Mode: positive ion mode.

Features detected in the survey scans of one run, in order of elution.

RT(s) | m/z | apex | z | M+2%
638 | 595.283 | 3.6e1 | - | -
638 | 275.207 | 1.4e1 | - | -
638 | 577.283 | 2.8e1 | - | -
638 | 366.149 | 1.7e1 | - | -
640 | 169.984 | 1.2e1 | - | -
641 | 477.282 | 5.9e1 | - | -
641 | 452.248 | 1.7e1 | - | -
642 | 141.964 | 4.4e1 | - | -
642 | 520.332 | 3.9e1 | - | -
643 | 140.993 | 1.7e1 | - | -
643 | 412.209 | 1.1e1 | - | -
643 | 617.245 | 1.1e1 | - | -
644 | 492.278 | 2.9e1 | - | -
644 | 165.989 | 1.2e1 | - | -
646 | 186.962 | 4.1e1 | - | -
646 | 241.892 | 1.6e1 | - | -
648 | 113.018 | 1.6e1 | - | -
648 | 145.933 | 1.1e1 | - | -
649 | 169.980 | 1.3e1 | - | -
649 | 184.988 | 2.3e1 | - | -
650 | 520.274 | 3.5e1 | - | -
650 | 140.999 | 1.7e1 | - | -
650 | 112.967 | 1.3e1 | - | -
651 | 113.968 | 5.5e1 | - | -
651 | 115.968 | 2.6e1 | - | -
651 | 182.983 | 1.2e1 | - | -
652 | 186.964 | 4.0e1 | - | -
654 | 145.953 | 1.2e1 | - | -
655 | 112.520 | 1.4e1 | - | -
656 | 113.965 | 5.0e1 | - | -
656 | 182.975 | 2.2e1 | - | -
657 | 139.990 | 2.5e1 | - | -
657 | 241.896 | 1.6e1 | - | -
658 | 128.952 | 2.8e1 | - | -
659 | 775.435 | 3.0e1 | - | -
659 | 169.984 | 1.6e1 | - | -
660 | 186.961 | 3.7e1 | - | -
660 | 154.990 | 1.5e1 | - | -
660 | 348.150 | 1.3e1 | - | -
661 | 577.288 | 4.8e1 | - | -
661 | 158.006 | 2.1e1 | - | -
661 | 169.981 | 1.4e1 | - | -
662 | 128.956 | 2.9e1 | - | -
662 | 113.017 | 1.4e1 | - | -
662 | 143.965 | 2.3e1 | - | -
663 | 141.000 | 1.8e1 | - | -
664 | 186.965 | 3.5e1 | - | -
664 | 145.942 | 1.2e1 | - | -
666 | 140.994 | 1.7e1 | - | -
667 | 130.012 | 1.6e1 | - | -
667 | 563.169 | 1.5e1 | - | -
668 | 142.993 | 1.5e1 | - | -
668 | 300.983 | 1.7e1 | - | -
669 | 527.247 | 5.5e1 | - | -
669 | 561.190 | 3.3e1 | - | -
669 | 139.992 | 3.2e1 | - | -
669 | 259.214 | 2.1e1 | - | -
669 | 421.164 | 1.4e1 | - | -
669 | 469.244 | 5.8e1 | - | -
669 | 558.173 | 4.6e1 | - | -
669 | 1063.408 | 1.6e1 | - | -
669 | 281.089 | 1.4e1 | - | -
669 | 366.374 | 1.1e1 | - | -
670 | 469.238 | 5.6e1 | - | -
670 | 1009.511 | 4.4e1 | - | -
670 | 1010.500 | 2.3e1 | - | -
670 | 563.185 | 1.5e1 | - | -
670 | 528.234 | 1.4e1 | - | -
670 | 1352.739 | 1.2e1 | - | -
671 | 982.530 | 2.2e1 | - | -
671 | 140.996 | 1.7e1 | - | -
672 | 337.282 | 4.5e1 | 1 | -
672 | 1352.420 | 1.6e1 | - | -
672 | 113.017 | 1.6e1 | - | -
672 | 1015.044 | 1.2e1 | - | -
673 | 412.217 | 3.7e1 | - | -
673 | 619.260 | 2.5e1 | 1 | -
674 | 480.303 | 3.0e1 | - | -
674 | 287.633 | 2.0e1 | - | -
674 | 366.374 | 1.6e1 | - | -
674 | 241.894 | 1.6e1 | - | -
674 | 1014.548 | 1.4e1 | - | -
674 | 1358.410 | 1.4e1 | - | -
674 | 452.242 | 5.6e1 | - | -
675 | 158.006 | 1.6e1 | - | -
675 | 337.168 | 1.5e1 | - | -
675 | 1353.064 | 1.3e1 | - | -
676 | 186.965 | 3.4e1 | - | -
676 | 412.210 | 2.9e1 | - | -
676 | 128.954 | 2.7e1 | - | -
677 | 636.207 | 2.3e1 | - | -
677 | 562.289 | 1.3e1 | - | -
678 | 240.106 | 1.5e1 | - | -
679 | 537.305 | 4.1e1 | - | -
679 | 354.281 | 3.8e1 | - | -
679 | 634.202 | 2.2e1 | - | -
679 | 535.225 | 1.3e1 | - | -
679 | 261.228 | 3.5e1 | - | -
679 | 637.203 | 3.3e1 | - | -
679 | 452.251 | 3.2e1 | - | -
679 | 538.316 | 1.6e1 | - | -
679 | 130.013 | 1.2e1 | - | -
680 | 562.280 | 1.9e1 | - | -
680 | 569.246 | 1.2e1 | - | -
680 | 596.309 | 3.1e1 | - | -
680 | 603.243 | 1.2e1 | - | -
681 | 633.210 | 5.3e1 | - | -
681 | 113.967 | 4.9e1 | - | -
681 | 498.317 | 2.2e1 | - | -
681 | 632.208 | 4.7e1 | - | -
681 | 241.896 | 1.6e1 | - | -
682 | 139.992 | 4.0e1 | - | -
682 | 186.962 | 3.5e1 | - | -
683 | 497.315 | 4.3e1 | - | -
683 | 115.967 | 2.9e1 | - | -
683 | 143.962 | 2.3e1 | - | -
683 | 775.438 | 1.5e1 | - | -
683 | 482.335 | 2.2e1 | - | -
683 | 243.892 | 1.2e1 | - | -
685 | 334.249 | 2.7e1 | - | -
685 | 128.953 | 2.6e1 | - | -
685 | 775.419 | 1.4e1 | - | -
685 | 165.993 | 1.1e1 | - | -
686 | 186.966 | 2.9e1 | - | -
686 | 460.295 | 1.9e1 | - | -
686 | 128.957 | 2.7e1 | - | -
686 | 143.968 | 1.9e1 | - | -
687 | 488.253 | 5.1e1 | - | -
687 | 337.277 | 2.8e1 | - | -
687 | 482.330 | 1.8e1 | - | -
687 | 111.985 | 1.3e1 | - | -
687 | 241.888 | 1.3e1 | - | -
688 | 527.244 | 3.9e1 | - | -
688 | 775.440 | 1.6e1 | - | -
689 | 186.963 | 3.1e1 | - | -
689 | 452.242 | 3.7e1 | - | -
689 | 563.190 | 3.2e1 | - | -
689 | 558.168 | 2.9e1 | - | -
689 | 366.377 | 1.9e1 | - | -
689 | 413.220 | 1.4e1 | - | -
690 | 560.184 | 3.3e1 | - | -
690 | 115.966 | 2.4e1 | - | -
690 | 469.131 | 2.0e1 | - | -
690 | 229.049 | 2.2e1 | - | -
690 | 565.201 | 1.4e1 | - | -
690 | 467.123 | 1.4e1 | - | -
691 | 259.212 | 3.6e1 | - | -
691 | 529.254 | 3.6e1 | - | -
691 | 1011.526 | 2.5e1 | 1 | -
691 | 984.558 | 1.8e1 | - | -
691 | 275.202 | 1.6e1 | - | -
691 | 505.261 | 5.0e1 | - | -
691 | 559.184 | 2.5e1 | - | -
691 | 562.173 | 1.4e1 | - | -
691 | 165.990 | 1.2e1 | - | -
692 | 470.250 | 3.7e1 | - | -
692 | 412.219 | 2.3e1 | - | -
692 | 480.301 | 2.8e1 | - | -
692 | 1013.537 | 1.6e1 | - | -
693 | 471.256 | 3.0e1 | - | -
693 | 538.305 | 4.2e1 | - | -
693 | 490.270 | 2.3e1 | - | -
693 | 269.182 | 1.2e1 | - | -
694 | 497.317 | 3.2e1 | - | -
694 | 553.284 | 1.9e1 | - | -
694 | 453.238 | 1.4e1 | - | -
694 | 515.337 | 1.3e1 | - | -
694 | 568.238 | 3.0e1 | - | -
694 | 128.955 | 2.2e1 | - | -
694 | 113.017 | 1.8e1 | - | -
694 | 101.073 | 1.7e1 | - | -
694 | 130.012 | 1.1e1 | - | -
695 | 637.210 | 1.4e1 | - | -
695 | 619.261 | 1.4e1 | - | -
695 | 632.195 | 1.4e1 | - | -
696 | 366.382 | 2.0e1 | - | -
696 | 571.241 | 2.0e1 | - | -
696 | 572.257 | 1.5e1 | - | -
696 | 570.242 | 1.2e1 | - | -
696 | 143.964 | 2.5e1 | - | -
697 | 497.309 | 2.5e1 | - | -
697 | 130.974 | 1.8e1 | - | -
698 | 261.228 | 5.1e1 | - | -
698 | 580.301 | 2.8e1 | - | -
699 | 142.993 | 1.1e1 | - | -
700 | 139.990 | 3.6e1 | - | -
700 | 115.968 | 2.5e1 | - | -
700 | 243.211 | 1.3e1 | - | -
700 | 117.964 | 1.2e1 | - | -
700 | 354.274 | 4.8e1 | - | -
701 | 158.007 | 2.3e1 | - | -
701 | 130.970 | 2.2e1 | - | -
701 | 366.383 | 2.2e1 | - | -
701 | 169.979 | 1.3e1 | - | -
702 | 112.517 | 1.7e1 | - | -
702 | 130.011 | 1.3e1 | - | -
703 | 154.970 | 1.5e1 | - | -
705 | 141.964 | 3.8e1 | - | -
705 | 110.020 | 3.7e1 | - | -
705 | 140.997 | 2.2e1 | - | -
